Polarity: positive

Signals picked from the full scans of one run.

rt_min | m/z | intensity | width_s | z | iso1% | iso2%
2.01 | 364.873 | 3.5e4 | 2 | 3 | 57 | -
2.01 | 546.808 | 6.4e3 | 2 | 2 | 66 | -
2.01 | 381.700 | 8.6e3 | 2 | - | - | -
2.02 | 279.093 | 6.0e4 | 1 | - | - | -
2.02 | 241.978 | 4.2e4 | 3 | - | - | -
2.02 | 316.052 | 3.5e4 | 1 | - | - | -
2.02 | 88.952 | 3.3e4 | 1 | - | - | -
2.02 | 198.938 | 1.9e4 | 1 | - | - | -
2.02 | 318.875 | 1.4e4 | 2 | - | - | -
2.02 | 273.955 | 1.4e4 | 10 | - | - | -
2.02 | 299.045 | 1.4e4 | 2 | - | - | -
2.02 | 77.037 | 1.1e4 | 1 | - | - | -
2.02 | 151.034 | 9.6e3 | 33 | - | - | -
2.02 | 337.200 | 7.6e3 | 1 | - | - | -
2.02 | 100.109 | 6.2e3 | 2 | - | - | -
2.02 | 218.151 | 7.1e3 | 9 | - | - | -
2.04 | 427.222 | 3.4e4 | 2 | 2 | 40 | -
2.04 | 315.677 | 2.0e4 | 2 | 2 | 38 | -
2.04 | 326.145 | 8.4e3 | 1 | - | - | -
2.04 | 348.102 | 6.6e3 | 2 | 1 | 14 | -
2.04 | 430.228 | 5.9e3 | 1 | - | - | -
2.04 | 407.689 | 5.4e3 | 2 | - | - | -
2.04 | 218.148 | 6.4e3 | 3 | - | - | -
2.05 | 472.238 | 1.9e4 | 2 | 1 | 22 | -
2.05 | 247.128 | 1.0e4 | 2 | - | - | -
2.05 | 137.046 | 5.5e3 | 2 | - | - | -
2.06 | 273.058 | 7.8e3 | 1 | - | - | -
2.06 | 311.125 | 7.0e3 | 2 | - | - | -
2.07 | 295.128 | 1.3e4 | 2 | - | - | -
2.07 | 358.697 | 8.0e3 | 3 | - | - | -
2.08 | 360.201 | 1.0e4 | 2 | - | - | -
2.08 | 118.122 | 6.4e3 | 21 | - | - | -
2.09 | 427.140 | 1.4e4 | 2 | 1 | 23 | -
2.09 | 302.196 | 5.2e3 | 2 | - | - | -
2.11 | 220.117 | 4.4e4 | 2 | - | - | -
2.11 | 258.064 | 1.6e4 | 2 | - | - | -
2.11 | 233.077 | 9.2e3 | 2 | - | - | -
2.11 | 150.049 | 5.9e3 | 2 | - | - | -
2.11 | 129.537 | 5.8e3 | 2 | - | - | -
2.11 | 138.542 | 5.8e3 | 2 | - | - | -
2.11 | 195.122 | 1.4e4 | 2 | - | - | -
2.13 | 236.073 | 6.8e3 | 3 | - | - | -
2.13 | 252.071 | 1.6e4 | 2 | - | - | -
2.13 | 334.112 | 1.5e4 | 2 | - | - | -
2.13 | 180.087 | 8.2e3 | 2 | - | - | -
2.15 | 273.955 | 9.4e3 | 2 | - | - | -
2.15 | 406.199 | 6.7e3 | 2 | 2 | 45 | -
2.15 | 247.128 | 3.4e4 | 2 | 1 | 10 | -
2.15 | 347.851 | 1.4e4 | 2 | 3 | 55 | -
2.15 | 201.123 | 8.6e3 | 2 | - | - | -
2.15 | 521.267 | 7.9e3 | 2 | 2 | 51 | -
2.15 | 424.195 | 7.3e3 | 3 | 2 | 46 | -
2.15 | 450.264 | 6.6e3 | 2 | 2 | 47 | -
2.15 | 461.248 | 5.4e3 | 2 | 2 | 30 | -
2.15 | 407.212 | 5.3e3 | 1 | 2 | 37 | -
2.15 | 344.683 | 5.3e3 | 1 | - | - | -
2.17 | 236.070 | 6.8e3 | 32 | - | - | -
2.17 | 70.013 | 6.1e3 | 87 | - | - | -
2.17 | 243.133 | 7.1e3 | 2 | - | - | -
2.17 | 506.464 | 7.1e3 | 2 | - | - | -
2.17 | 506.262 | 5.5e3 | 2 | - | - | -
2.18 | 253.121 | 1.9e4 | 2 | - | - | -
2.18 | 315.042 | 1.4e4 | 2 | - | - | -
2.18 | 317.043 | 6.8e3 | 2 | - | - | -
2.18 | 316.050 | 6.2e3 | 5 | - | - | -
2.18 | 275.104 | 7.1e3 | 2 | - | - | -
2.19 | 128.019 | 1.7e4 | 112 | - | - | -
2.19 | 408.882 | 1.6e4 | 2 | 3 | 61 | -
2.19 | 207.110 | 1.2e4 | 2 | 1 | 15 | -
2.19 | 257.975 | 6.5e3 | 24 | - | - | -
2.20 | 273.955 | 8.8e3 | 3 | - | - | -
2.21 | 167.549 | 5.3e3 | 70 | - | - | -
2.22 | 334.160 | 1.6e4 | 2 | - | - | -
2.22 | 337.131 | 8.3e3 | 2 | - | - | -
2.22 | 417.245 | 5.5e4 | 2 | 1 | 17 | 4
2.22 | 446.262 | 9.1e3 | 2 | 1 | 27 | -
2.22 | 593.327 | 8.6e3 | 2 | 1 | 26 | -
2.23 | 384.185 | 2.1e4 | 3 | 2 | 39 | -
2.23 | 729.411 | 1.4e4 | 2 | 1 | 37 | 12
2.23 | 256.459 | 1.1e4 | 2 | 3 | 35 | -
2.23 | 472.757 | 7.5e3 | 3 | 2 | 50 | -
2.23 | 373.198 | 5.6e3 | 3 | - | - | -
2.23 | 213.160 | 5.2e3 | 2 | - | - | -
2.23 | 517.260 | 3.0e4 | 2 | 1 | 22 | -
2.23 | 630.343 | 1.1e4 | 2 | 1 | 32 | -
2.23 | 430.703 | 9.9e3 | 2 | - | - | -
2.23 | 472.753 | 7.8e3 | 2 | 2 | 48 | -
2.23 | 356.205 | 7.4e3 | 2 | 2 | 38 | -
2.24 | 302.195 | 4.5e4 | 2 | 1 | 14 | -
2.24 | 485.355 | 1.4e4 | 2 | 1 | 27 | -
2.24 | 126.990 | 5.4e3 | 24 | - | - | -
2.24 | 129.979 | 5.3e3 | 24 | - | - | -
2.24 | 621.757 | 9.5e3 | 2 | 2 | 64 | -
2.24 | 588.785 | 6.2e3 | 2 | 2 | 68 | -
2.24 | 243.181 | 5.3e3 | 2 | - | - | -
2.25 | 226.037 | 7.2e3 | 2 | - | - | -
2.26 | 142.976 | 2.7e4 | 24 | - | - | -
2.26 | 391.229 | 2.4e4 | 2 | 3 | 59 | -
2.26 | 218.151 | 7.6e3 | 11 | - | - | -
2.26 | 185.023 | 1.0e4 | 51 | - | - | -
2.26 | 270.191 | 5.9e3 | 3 | - | - | -
2.26 | 202.013 | 5.4e3 | 119 | - | - | -
2.26 | 390.213 | 5.3e3 | 2 | - | - | -
2.26 | 169.045 | 5.2e3 | 121 | - | - | -
2.27 | 296.134 | 1.0e4 | 2 | - | - | -
2.27 | 476.758 | 1.4e4 | 2 | 2 | 51 | -
2.27 | 318.176 | 1.2e4 | 2 | 3 | 50 | -
2.28 | 157.083 | 1.1e4 | 2 | - | - | -
2.28 | 181.071 | 7.9e3 | 2 | - | - | -
2.28 | 501.257 | 5.6e3 | 2 | 3 | 49 | -
2.29 | 340.683 | 1.3e4 | 3 | - | - | -
2.29 | 446.260 | 7.1e3 | 8 | - | - | -
2.30 | 298.097 | 2.9e4 | 2 | 1 | 11 | 5
2.30 | 239.149 | 2.1e4 | 2 | - | - | -
2.30 | 136.062 | 9.7e3 | 3 | - | - | -
2.30 | 255.943 | 1.3e4 | 39 | - | - | -
2.30 | 272.933 | 7.7e3 | 20 | - | - | -
2.31 | 139.018 | 9.9e3 | 124 | - | - | -
2.31 | 341.186 | 9.2e3 | 3 | 1 | 22 | -
2.31 | 375.186 | 9.1e3 | 2 | - | - | -
2.32 | 346.217 | 9.3e3 | 2 | - | - | -
2.32 | 348.175 | 1.0e4 | 3 | - | - | -
2.33 | 148.111 | 1.2e4 | 2 | - | - | -
2.33 | 276.181 | 6.1e3 | 2 | - | - | -
2.33 | 275.107 | 5.5e3 | 3 | - | - | -
2.33 | 485.358 | 5.0e4 | 2 | 1 | 24 | -
2.33 | 159.092 | 4.6e4 | 2 | - | - | -
2.33 | 188.318 | 4.5e4 | 2 | - | - | -
2.33 | 117.058 | 4.1e4 | 2 | - | - | -
2.33 | 132.079 | 3.8e4 | 3 | 1 | 13 | -
2.33 | 115.054 | 3.5e4 | 2 | 1 | 13 | -
2.33 | 289.049 | 2.9e4 | 3 | 1 | 15 | -
2.33 | 243.181 | 2.7e4 | 3 | 2 | 34 | -
2.33 | 142.065 | 2.6e4 | 2 | - | - | -
2.33 | 227.078 | 2.5e4 | 2 | - | - | -
2.33 | 130.064 | 2.3e4 | 2 | - | - | -
2.33 | 447.132 | 1.1e4 | 1 | - | - | -
2.33 | 160.075 | 1.0e4 | 2 | - | - | -
2.33 | 206.098 | 9.0e3 | 2 | - | - | -
2.33 | 284.071 | 8.7e3 | 2 | - | - | -
2.33 | 341.012 | 5.9e3 | 2 | - | - | -
2.34 | 243.044 | 1.3e4 | 2 | - | - | -
2.34 | 306.039 | 1.3e4 | 2 | - | - | -
2.34 | 622.326 | 1.2e4 | 2 | 2 | 41 | -
2.34 | 119.066 | 1.1e4 | 3 | - | - | -
2.34 | 622.073 | 8.7e3 | 2 | 2 | 110 | -
2.34 | 178.132 | 8.6e3 | 2 | - | - | -
2.34 | 373.002 | 8.4e3 | 2 | - | - | -
2.34 | 498.062 | 8.1e3 | 2 | - | - | -
2.34 | 91.054 | 6.1e3 | 2 | - | - | -
2.34 | 497.862 | 6.0e3 | 3 | - | - | -
2.34 | 498.264 | 5.8e3 | 3 | - | - | -
2.35 | 590.314 | 1.3e4 | 2 | - | - | -
2.35 | 416.245 | 1.0e4 | 2 | 2 | 44 | -
2.35 | 590.058 | 6.7e3 | 2 | 2 | 97 | -
2.35 | 366.184 | 6.4e3 | 2 | 3 | 53 | -
2.36 | 708.357 | 1.2e4 | 2 | 2 | 49 | -
2.36 | 566.894 | 1.1e4 | 2 | - | - | -
2.36 | 567.089 | 8.6e3 | 2 | - | - | -
2.36 | 708.105 | 7.9e3 | 2 | 2 | 127 | -
2.36 | 566.689 | 7.0e3 | 2 | - | - | -
2.36 | 567.294 | 5.7e3 | 2 | - | - | -
2.37 | 386.629 | 2.5e4 | 2 | 2 | 33 | -
2.37 | 734.299 | 2.3e4 | 2 | 1 | 34 | -
2.38 | 475.252 | 9.5e3 | 2 | 2 | 55 | -
2.38 | 441.332 | 9.0e3 | 2 | 1 | 26 | -
2.38 | 475.507 | 8.7e3 | 2 | - | - | -
2.38 | 577.258 | 8.3e3 | 2 | - | - | -
2.38 | 633.328 | 7.1e3 | 2 | 3 | 76 | -
2.38 | 281.110 | 1.3e4 | 3 | - | - | -
2.38 | 273.951 | 7.9e3 | 3 | - | - | -
2.39 | 534.286 | 1.2e4 | 2 | 3 | 90 | -
2.39 | 401.220 | 7.7e3 | 3 | - | - | -
2.39 | 682.042 | 5.9e3 | 2 | 3 | 126 | -
2.39 | 400.970 | 7.0e3 | 2 | 2 | 45 | -
2.40 | 459.237 | 5.8e3 | 2 | - | - | -
2.40 | 437.261 | 3.4e4 | 2 | 2 | 40 | -
2.40 | 448.248 | 5.7e3 | 2 | 2 | 70 | -
2.41 | 118.122 | 6.2e3 | 12 | - | - | -
2.41 | 692.037 | 5.5e3 | 3 | 3 | 144 | -
2.41 | 488.727 | 5.3e3 | 2 | 2 | 59 | -
2.42 | 261.143 | 3.6e4 | 2 | - | - | -
2.42 | 676.340 | 5.8e3 | 1 | - | - | -
2.42 | 390.184 | 5.6e3 | 3 | - | - | -
2.42 | 442.559 | 2.9e4 | 2 | 3 | 71 | -
2.42 | 362.191 | 7.0e3 | 2 | - | - | -
2.43 | 547.623 | 8.0e3 | 3 | - | - | -
2.43 | 272.936 | 7.6e3 | 2 | - | - | -
2.43 | 378.630 | 7.0e3 | 2 | - | - | -
2.43 | 718.306 | 6.7e3 | 2 | 1 | 33 | -
2.43 | 321.132 | 6.1e3 | 2 | - | - | -
2.43 | 475.916 | 5.7e3 | 2 | 3 | 85 | -
2.43 | 572.291 | 5.1e3 | 2 | 3 | 66 | -
2.44 | 283.175 | 3.8e4 | 2 | 1 | 22 | -
2.44 | 533.861 | 5.9e3 | 2 | - | - | -
2.44 | 155.153 | 2.7e4 | 2 | 1 | 10 | -
2.44 | 686.313 | 1.4e4 | 2 | - | - | -
2.44 | 362.636 | 9.1e3 | 2 | 2 | 41 | -
2.45 | 504.935 | 5.5e3 | 2 | 3 | 102 | -
2.45 | 316.211 | 1.9e4 | 2 | 1 | 18 | -
2.46 | 434.877 | 9.6e3 | 2 | 3 | 73 | -
2.46 | 651.804 | 5.9e3 | 2 | 2 | 63 | -
2.47 | 548.283 | 9.1e3 | 2 | - | - | -
2.47 | 461.245 | 6.5e3 | 2 | - | - | -
2.47 | 319.133 | 5.8e3 | 2 | - | - | -
2.47 | 470.722 | 5.1e3 | 2 | - | - | -
2.48 | 458.893 | 1.4e4 | 3 | 3 | 42 | -
2.48 | 471.206 | 8.5e3 | 2 | 3 | 45 | -
2.48 | 458.553 | 1.9e4 | 3 | 1 | 14 | -
2.48 | 687.319 | 7.9e3 | 4 | 2 | 66 | -
2.48 | 218.151 | 7.2e3 | 13 | - | - | -
2.49 | 477.562 | 1.8e4 | 2 | 3 | 81 | -
2.49 | 301.120 | 8.2e3 | 4 | 1 | 16 | -
2.49 | 424.899 | 6.1e3 | 3 | - | - | -
2.49 | 384.772 | 1.0e4 | 2 | 2 | 42 | -
2.50 | 520.241 | 1.8e4 | 3 | 3 | 78 | -
2.50 | 174.021 | 1.5e4 | 2 | - | - | -
2.50 | 760.880 | 1.3e4 | 3 | 2 | 77 | -
2.50 | 522.288 | 5.9e3 | 1 | 2 | 55 | -
2.50 | 465.234 | 8.1e3 | 2 | - | - | -
2.50 | 268.656 | 6.6e3 | 2 | - | - | -
2.50 | 779.858 | 5.9e3 | 3 | 2 | 79 | -
2.51 | 269.126 | 1.7e4 | 2 | - | - | -
2.51 | 364.188 | 5.2e3 | 2 | - | - | -
2.52 | 241.978 | 4.1e4 | 2 | - | - | -
2.52 | 316.053 | 2.6e4 | 2 | - | - | -
2.52 | 198.939 | 2.1e4 | 2 | - | - | -
2.52 | 285.100 | 1.5e4 | 1 | - | - | -
2.52 | 318.877 | 1.5e4 | 2 | - | - | -
2.52 | 188.918 | 1.5e4 | 2 | - | - | -
2.52 | 151.034 | 1.2e4 | 6 | - | - | -
2.52 | 273.953 | 1.1e4 | 46 | - | - | -
2.52 | 120.080 | 8.7e3 | 3 | - | - | -
2.52 | 280.093 | 8.2e3 | 2 | - | - | -
2.52 | 229.143 | 5.5e3 | 5 | - | - | -
2.52 | 167.013 | 1.9e4 | 120 | - | - | -
2.52 | 585.372 | 1.2e4 | 2 | - | - | -
2.53 | 490.214 | 6.8e3 | 2 | - | - | -
2.53 | 388.683 | 5.4e3 | 2 | - | - | -
2.53 | 765.371 | 4.3e4 | 2 | 2 | 81 | -
2.53 | 523.233 | 4.2e4 | 2 | 3 | 79 | -
2.53 | 392.678 | 3.8e4 | 2 | 2 | 37 | -
2.53 | 392.929 | 2.9e4 | 2 | - | - | -
2.53 | 295.128 | 1.3e4 | 2 | - | - | -
2.53 | 535.883 | 1.0e4 | 2 | - | - | -
2.53 | 517.912 | 9.9e3 | 2 | 3 | 98 | -
2.53 | 784.348 | 9.2e3 | 2 | 1 | 36 | -
2.53 | 402.165 | 8.3e3 | 2 | - | - | -
2.53 | 126.991 | 5.8e3 | 28 | - | - | -
2.53 | 776.357 | 5.4e3 | 2 | 1 | 38 | -
2.53 | 388.934 | 5.3e3 | 2 | - | - | -
2.53 | 488.284 | 5.2e3 | 2 | - | - | -
2.54 | 396.873 | 4.2e4 | 2 | 3 | 56 | -
2.54 | 594.811 | 9.0e3 | 2 | 2 | 68 | -
2.54 | 409.521 | 6.7e3 | 2 | 3 | 50 | -
2.54 | 263.138 | 6.3e3 | 2 | - | - | -
2.54 | 195.086 | 5.9e3 | 2 | - | - | -
2.55 | 130.158 | 1.2e4 | 3 | - | - | -
2.55 | 560.261 | 6.7e3 | 2 | 3 | 96 | -
2.55 | 820.900 | 5.7e3 | 2 | 2 | 92 | -
2.56 | 327.200 | 5.0e4 | 2 | 1 | 14 | -
2.56 | 365.157 | 7.5e3 | 2 | - | - | -
2.56 | 218.148 | 6.0e3 | 4 | - | - | -
2.56 | 344.227 | 3.0e4 | 2 | 1 | 15 | -
2.56 | 481.223 | 9.6e3 | 2 | 2 | 53 | -
2.56 | 272.936 | 7.9e3 | 3 | - | - | -
2.57 | 378.157 | 6.1e3 | 2 | 3 | 64 | -
2.57 | 547.759 | 1.8e4 | 2 | 2 | 52 | -
2.57 | 463.912 | 1.2e4 | 2 | 3 | 75 | -
2.57 | 257.979 | 5.5e3 | 3 | - | - | -
2.57 | 519.249 | 5.3e3 | 3 | - | - | -
2.58 | 372.220 | 6.0e3 | 3 | 2 | 51 | -
2.58 | 491.754 | 5.8e3 | 2 | - | - | -
2.58 | 358.197 | 1.1e4 | 2 | - | - | -
2.58 | 526.293 | 6.6e3 | 2 | - | - | -
2.58 | 526.044 | 5.9e3 | 2 | 2 | 67 | -
2.59 | 246.170 | 2.5e4 | 2 | - | - | -
2.59 | 583.278 | 2.0e4 | 2 | 2 | 57 | -
2.59 | 401.835 | 6.8e3 | 2 | 3 | 66 | -
2.60 | 792.409 | 9.7e3 | 2 | - | - | -
2.60 | 924.677 | 9.2e3 | 3 | - | - | -
2.60 | 679.499 | 8.0e3 | 2 | - | - | -
2.60 | 456.232 | 7.4e3 | 2 | - | - | -
2.60 | 363.158 | 5.6e3 | 3 | - | - | -
2.60 | 828.425 | 6.0e4 | 2 | - | - | -
2.60 | 710.365 | 5.3e4 | 2 | - | - | -
2.60 | 621.323 | 3.5e4 | 2 | - | - | -
2.60 | 660.775 | 3.4e4 | 2 | - | - | -
2.60 | 621.446 | 3.3e4 | 2 | - | - | -
2.60 | 660.917 | 3.2e4 | 2 | - | - | -
2.60 | 770.733 | 3.1e4 | 2 | - | - | -
2.60 | 709.652 | 3.0e4 | 2 | 1 | 36 | -
2.60 | 710.506 | 2.9e4 | 2 | - | - | -
2.60 | 660.634 | 2.7e4 | 2 | - | - | -
2.60 | 827.755 | 2.4e4 | 2 | - | - | -
2.60 | 770.566 | 2.4e4 | 2 | 3 | 126 | -
2.60 | 621.571 | 2.4e4 | 2 | - | - | -
2.60 | 679.072 | 2.3e4 | 2 | - | - | -
2.60 | 828.757 | 2.2e4 | 2 | - | - | -
2.60 | 621.197 | 2.2e4 | 2 | 2 | 69 | -
2.60 | 661.058 | 2.1e4 | 3 | - | - | -
2.60 | 993.701 | 1.9e4 | 2 | - | - | -
2.60 | 679.211 | 1.9e4 | 2 | - | - | -
2.60 | 834.409 | 1.7e4 | 3 | 3 | 76 | -
2.60 | 792.079 | 1.5e4 | 2 | - | - | -
2.60 | 578.306 | 1.5e4 | 2 | - | - | -
2.60 | 834.248 | 1.4e4 | 2 | 3 | 122 | -
2.60 | 578.428 | 1.4e4 | 2 | - | - | -
2.60 | 993.903 | 1.4e4 | 2 | - | - | -
2.60 | 678.923 | 1.3e4 | 2 | - | - | -
2.60 | 791.904 | 1.3e4 | 2 | 3 | 120 | -
2.60 | 661.204 | 1.2e4 | 2 | - | - | -
2.60 | 578.178 | 1.1e4 | 2 | - | - | -
2.60 | 715.502 | 1.1e4 | 2 | - | - | -
2.60 | 660.486 | 1.1e4 | 2 | - | - | -
2.60 | 578.555 | 1.1e4 | 2 | - | - | -
2.60 | 770.403 | 1.0e4 | 2 | 1 | 55 | -
2.60 | 994.108 | 9.3e3 | 2 | - | - | -
2.60 | 715.213 | 9.2e3 | 2 | - | - | -
2.60 | 715.641 | 8.8e3 | 2 | - | - | -
2.60 | 594.310 | 8.7e3 | 3 | - | - | -
2.60 | 621.823 | 8.6e3 | 2 | - | - | -
2.60 | 777.061 | 8.5e3 | 2 | - | - | -
2.60 | 661.344 | 7.8e3 | 2 | - | - | -
2.60 | 924.878 | 7.7e3 | 2 | - | - | -
2.60 | 715.788 | 7.0e3 | 2 | - | - | -
2.60 | 924.476 | 6.8e3 | 2 | 1 | 36 | -
2.60 | 671.206 | 6.7e3 | 2 | - | - | -
2.60 | 925.074 | 6.3e3 | 2 | - | - | -
2.60 | 452.730 | 6.2e3 | 3 | 2 | 48 | -
2.60 | 642.763 | 5.9e3 | 2 | - | - | -
2.60 | 993.102 | 5.3e3 | 2 | - | - | -
2.60 | 695.077 | 5.2e3 | 2 | - | - | -
2.60 | 776.890 | 5.2e3 | 2 | 3 | 111 | -
2.61 | 993.504 | 2.0e4 | 2 | 1 | 12 | -
2.61 | 448.191 | 2.0e4 | 2 | 3 | 65 | -
2.61 | 993.299 | 1.5e4 | 2 | 1 | 30 | -
2.61 | 710.646 | 1.2e4 | 2 | - | - | -
2.61 | 679.351 | 1.2e4 | 3 | - | - | -
2.61 | 715.355 | 1.1e4 | 3 | - | - | -
2.61 | 207.149 | 1.0e4 | 2 | - | - | -
2.61 | 670.924 | 1.0e4 | 2 | - | - | -
2.61 | 621.068 | 9.2e3 | 2 | - | - | -
2.61 | 782.572 | 8.9e3 | 3 | 3 | 78 | -
2.61 | 670.780 | 8.0e3 | 2 | - | - | -
2.61 | 594.440 | 7.2e3 | 2 | - | - | -
2.61 | 782.412 | 7.0e3 | 2 | 3 | 111 | -
2.61 | 671.777 | 6.8e3 | 2 | 2 | 70 | -
2.61 | 642.620 | 6.4e3 | 2 | - | - | -
2.61 | 678.782 | 6.3e3 | 2 | - | - | -
2.61 | 642.337 | 6.0e3 | 2 | - | - | -
2.61 | 749.559 | 5.7e3 | 2 | - | - | -
2.61 | 236.999 | 5.2e3 | 5 | - | - | -
2.61 | 671.075 | 8.7e3 | 2 | - | - | -
2.62 | 605.328 | 1.1e4 | 2 | 2 | 64 | -
2.62 | 745.418 | 9.8e3 | 2 | 1 | 38 | -
2.62 | 403.893 | 8.0e3 | 2 | 3 | 74 | -
2.62 | 442.589 | 8.5e3 | 2 | 3 | 67 | -
2.62 | 392.186 | 6.3e3 | 2 | 2 | 40 | -
2.62 | 373.219 | 6.2e3 | 2 | - | - | -
2.62 | 608.310 | 5.2e3 | 3 | 2 | 54 | -
2.63 | 383.896 | 1.3e4 | 2 | 3 | 67 | -
2.63 | 575.342 | 8.0e3 | 2 | 2 | 45 | -
2.63 | 456.852 | 7.0e3 | 2 | - | - | -
2.63 | 310.201 | 7.9e3 | 2 | - | - | -
2.63 | 677.637 | 6.7e3 | 2 | - | - | -
2.63 | 677.352 | 5.9e3 | 2 | - | - | -
2.63 | 593.064 | 5.4e3 | 2 | - | - | -
2.64 | 483.938 | 6.7e3 | 2 | 3 | 82 | -
2.64 | 790.073 | 6.5e3 | 2 | 3 | 78 | -
2.64 | 677.494 | 6.1e3 | 3 | - | - | -
2.64 | 733.843 | 6.0e3 | 2 | 2 | 69 | -
2.64 | 677.790 | 5.4e3 | 2 | - | - | -
2.64 | 790.245 | 5.3e3 | 2 | 3 | 73 | -
2.64 | 246.167 | 1.1e4 | 3 | - | - | -
2.64 | 677.645 | 6.9e3 | 3 | - | - | -
2.64 | 725.399 | 6.9e3 | 2 | 2 | 83 | -
2.64 | 118.121 | 6.1e3 | 5 | - | - | -
2.65 | 255.942 | 1.2e4 | 5 | - | - | -
2.65 | 350.113 | 1.5e4 | 2 | - | - | -
2.65 | 495.263 | 5.3e3 | 3 | - | - | -
2.66 | 388.253 | 5.3e4 | 2 | 1 | 15 | -
2.66 | 325.190 | 3.3e4 | 2 | 1 | 19 | 5
2.66 | 371.228 | 2.8e4 | 2 | 1 | 17 | -
2.66 | 594.110 | 1.1e4 | 2 | - | - | -
2.67 | 593.911 | 1.2e4 | 3 | - | - | -
2.67 | 593.704 | 7.4e3 | 2 | - | - | -
2.67 | 706.081 | 5.2e3 | 3 | - | - | -
2.67 | 667.094 | 8.1e3 | 2 | 2 | 41 | -
2.67 | 272.936 | 7.7e3 | 3 | - | - | -
2.67 | 666.844 | 6.0e3 | 3 | 2 | 104 | -
2.68 | 687.319 | 1.3e4 | 2 | 2 | 59 | -
2.68 | 699.358 | 6.9e3 | 2 | - | - | -
2.68 | 699.099 | 5.3e3 | 2 | - | - | -
2.68 | 272.186 | 1.3e4 | 2 | 1 | 15 | -
2.69 | 417.449 | 2.5e4 | 2 | 2 | 51 | -
2.69 | 556.265 | 1.5e4 | 2 | 3 | 72 | -
2.69 | 814.915 | 1.5e4 | 2 | 2 | 81 | -
2.69 | 215.125 | 1.1e4 | 3 | - | - | -
2.69 | 537.612 | 8.4e3 | 2 | 3 | 81 | -
